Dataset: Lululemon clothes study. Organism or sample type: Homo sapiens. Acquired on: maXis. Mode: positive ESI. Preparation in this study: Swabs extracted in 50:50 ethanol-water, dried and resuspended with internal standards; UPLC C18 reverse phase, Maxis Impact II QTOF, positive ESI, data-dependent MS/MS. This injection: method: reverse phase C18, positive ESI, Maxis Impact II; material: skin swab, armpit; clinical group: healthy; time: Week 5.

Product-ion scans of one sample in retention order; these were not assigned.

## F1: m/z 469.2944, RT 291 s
Large: 414.3010; 432.3098; 469.2980. Medium: 85.0271; 111.0803; 240.2317; 247.2049; 252.1610; 320.2218; 324.1430; 339.2677; 376.2050; 415.3067; 432.2584; 444.2811; 454.2893; 460.2508; 460.2939.

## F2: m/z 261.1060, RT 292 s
Large: 113.0577; 160.1060; 164.2091; 203.0415; 233.9242; 244.0493; 249.1499; 254.1476. Medium: 211.1400; 251.9174.

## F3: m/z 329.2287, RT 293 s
Large: 329.2311. Medium: 123.1205; 174.9939; 176.9938; 212.0753; 233.1083; 252.0055; 270.1086; 312.1932; 327.2102. Small: 93.0680; 98.9821; 157.1162; 185.9508; 252.9359; 297.0607; 325.1830; 326.8730.

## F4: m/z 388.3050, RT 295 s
Large: 388.3065. Medium: 82.0744; 85.0298; 103.0378; 194.0954; 197.1649; 202.1058; 208.9087; 227.1269; 240.2342; 250.9287; 315.1842; 325.0968; 329.2030; 329.2299; 349.0858; 358.0992; 361.0410.

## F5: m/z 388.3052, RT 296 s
Large: 388.3040. Medium: 163.1210. Small: 85.0269; 144.1002; 145.0519; 146.0527; 162.9938; 163.1439; 211.1512; 244.0396; 256.1129; 277.1017; 286.1348; 291.1863; 311.2178; 329.2247; 368.0829; 374.8612.

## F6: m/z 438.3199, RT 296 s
Large: 438.3239. Medium: 99.0803; 105.1031; 107.0475; 109.1051; 121.1025; 123.0763; 181.0840; 221.1530; 277.2138; 285.0982; 296.2238; 307.3423; 309.0554; 369.4443; 385.9619; 417.4724; 422.9590.

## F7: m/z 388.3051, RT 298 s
Large: 388.3049. Medium: 85.0292; 97.1012; 143.0956; 145.0533; 259.0409; 273.0329; 299.9132. Small: 95.0885; 169.0572; 191.1052; 229.0429; 256.8850; 294.3590; 300.8658; 329.1600; 370.3064; 379.1808.

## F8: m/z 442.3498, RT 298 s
Large: 442.3525. Medium: 95.0885; 124.0837; 145.1013; 181.1512; 193.1423; 213.0831; 246.2286; 311.1844; 312.1512; 313.1619; 336.9739; 346.8090; 361.1662; 363.2849. Small: 125.1329; 239.1327; 364.1736.

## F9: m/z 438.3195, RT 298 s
Large: 438.3241. Medium: 113.0936; 145.0989; 163.0957; 165.0880; 231.2060; 253.1452; 276.0919; 277.2578; 286.1284; 295.2069; 304.3300; 338.2070; 340.8748; 344.8832; 349.1717; 405.9326; 419.2406.

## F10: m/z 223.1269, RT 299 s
Large: 202.1040; 223.1274. Medium: 123.0854; 154.0785; 174.0865; 202.1968; 203.0586; 204.9587; 209.0790; 213.0804; 215.0617.

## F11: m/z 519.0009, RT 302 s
Large: 498.9943; 507.5161. Medium: 121.1005; 228.1427; 275.1563; 300.9627; 321.1273; 333.1392; 368.9895; 385.1803; 395.9441; 417.6724; 470.2341; 499.9379; 507.9879; 513.2049; 517.2823; 517.3029.

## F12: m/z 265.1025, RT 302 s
Large: 265.1041. Medium: 109.0993; 121.0961; 135.0042; 138.1320; 149.0962; 176.0865; 200.9441; 207.1024; 223.1768; 253.0756; 260.0259. Small: 191.0282; 208.1412; 225.1417; 235.0159; 244.0710; 249.1467.

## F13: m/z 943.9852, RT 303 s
Large: 943.9912. Medium: 179.0640; 237.1333; 258.1434; 352.1553; 358.2167; 363.1637; 375.9615; 387.1332; 410.1931; 561.8666; 593.1870; 694.6203; 707.4753; 827.1566; 882.3560; 899.2898; 901.7340.

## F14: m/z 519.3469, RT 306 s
Large: 519.3498. Medium: 177.0918; 247.0963; 265.9256; 287.9567; 292.1658; 340.9442; 344.1065; 351.2135; 389.1373; 421.8742; 422.8360; 427.1014; 435.2311; 498.3131; 507.4950; 517.2723; 517.3114.

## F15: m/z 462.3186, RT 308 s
Large: 462.3206. Medium: 99.0795; 161.1357; 201.1587; 215.1346; 227.1335; 249.1435; 264.0846; 280.1570; 335.1304; 348.2161; 376.2317; 393.8426; 404.2545; 405.8525; 426.1436; 429.8516; 451.5052.

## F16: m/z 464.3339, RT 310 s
Large: 464.3376. Medium: 99.0795; 105.0850; 123.0323; 132.1160; 162.1106; 166.0594; 187.1479; 189.1281; 245.1894; 249.1185; 250.9386; 290.0191; 313.1234; 389.8181; 390.1996; 402.2341; 462.3145.

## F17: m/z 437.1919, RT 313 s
Large: 437.1916. Medium: 125.0906; 179.0159; 236.0487; 245.1517; 250.9541; 261.0383; 279.1811; 303.1222; 318.9112; 373.0861; 387.1760; 391.8885; 409.1971; 413.8591; 420.4810; 426.2154; 435.2692.

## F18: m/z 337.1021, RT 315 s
Large: 335.2155; 337.1070. Medium: 109.0888; 165.0214; 165.1289; 174.0967; 179.0959; 208.1380; 233.1174; 240.2312; 275.1632; 289.1815; 297.0847; 299.9061; 318.1788; 320.1926; 329.1922; 335.1592.

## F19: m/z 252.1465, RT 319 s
Large: 174.0892; 193.1037; 203.1076; 223.9243; 231.1299. Medium: 111.1159; 130.9990; 173.0476; 203.8937; 209.0703; 212.0583; 215.0530; 217.0581; 247.0827; 249.0965; 249.1311.

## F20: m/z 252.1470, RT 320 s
Large: 252.1476. Medium: 91.0561; 99.1152; 154.0784; 173.0789; 174.0827; 202.1128; 203.1098; 209.0587; 223.1293; 229.0822; 231.0880; 231.1186; 232.1215; 234.9335; 249.1012. Small: 214.0815; 238.9122.

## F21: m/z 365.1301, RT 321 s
Large: 257.1435; 275.1521; 293.1621; 365.1313. Medium: 97.0640; 129.0461; 215.0733; 223.1580; 239.1307; 240.1311; 258.1480; 293.1202; 321.1809; 347.1154; 347.2841; 349.2352; 363.1750; 363.2206.

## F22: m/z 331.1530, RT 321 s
Large: 148.9870. Medium: 135.1176; 149.0594; 149.9973; 150.9868; 166.9995; 169.0004; 257.1310; 268.2713; 269.2554; 269.2816; 314.9125; 322.1238; 329.1747; 329.2072; 329.2325; 329.3187; 331.1547.

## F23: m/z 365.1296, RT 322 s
Large: 257.1389; 275.1519; 365.1309. Medium: 105.0297; 200.9835; 210.1108; 239.1300; 256.8435; 259.1722; 276.1624; 277.1862; 277.2710; 289.6898; 293.1592; 294.1744; 306.2437; 311.1808; 347.1353.

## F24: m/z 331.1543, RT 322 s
Large: 149.0596. Medium: 148.9872; 150.0640. Small: 103.8574; 105.0344; 148.9519; 149.0924; 150.9815; 160.9902; 167.0021; 167.0281; 268.0572; 275.1594; 315.1189; 331.1532.

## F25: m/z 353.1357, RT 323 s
Large: 353.1406. Medium: 223.1380; 253.1609; 254.2775; 265.1405; 280.9841; 313.2323; 335.2250; 351.2049. Small: 319.2669; 351.1691.

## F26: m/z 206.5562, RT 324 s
Large: 105.0332. Medium: 82.0384; 160.9913; 179.0014; 195.0446; 197.0134. Small: 106.0301; 106.0649; 106.9260; 161.0117; 185.0991; 197.0419; 198.7929; 204.0498.

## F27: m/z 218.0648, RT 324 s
Large: 105.0332; 215.0225. Medium: 107.0373; 160.9898; 162.9888; 179.0009; 197.0159; 204.0531. Small: 106.0373; 164.9844; 177.0389; 178.8639; 186.0447; 191.1050; 195.0486; 201.1811; 207.0534; 213.0654.

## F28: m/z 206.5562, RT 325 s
Large: 105.0335. Medium: 144.9931; 160.9888; 179.0031; 180.0029; 195.0479; 197.0108; 198.0297; 204.0518. Small: 106.0320; 205.0123.

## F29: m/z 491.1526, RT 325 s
Large: 334.0958. Medium: 335.1032; 489.3334. Small: 105.0327; 149.0596; 197.0111; 215.0261; 225.1173; 241.0311; 249.0412; 277.0784; 281.0839; 336.0893; 371.0759; 389.0932; 475.1062; 476.1058; 488.3239.

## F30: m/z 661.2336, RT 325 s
Large: 661.2357. Medium: 239.1301; 257.1422; 275.1527; 347.1192; 365.1306; 383.1440. Small: 149.0595; 153.0662; 240.1375; 258.1404; 276.1552; 293.1655; 337.0934; 348.1311; 353.1382; 367.1328; 384.1468.
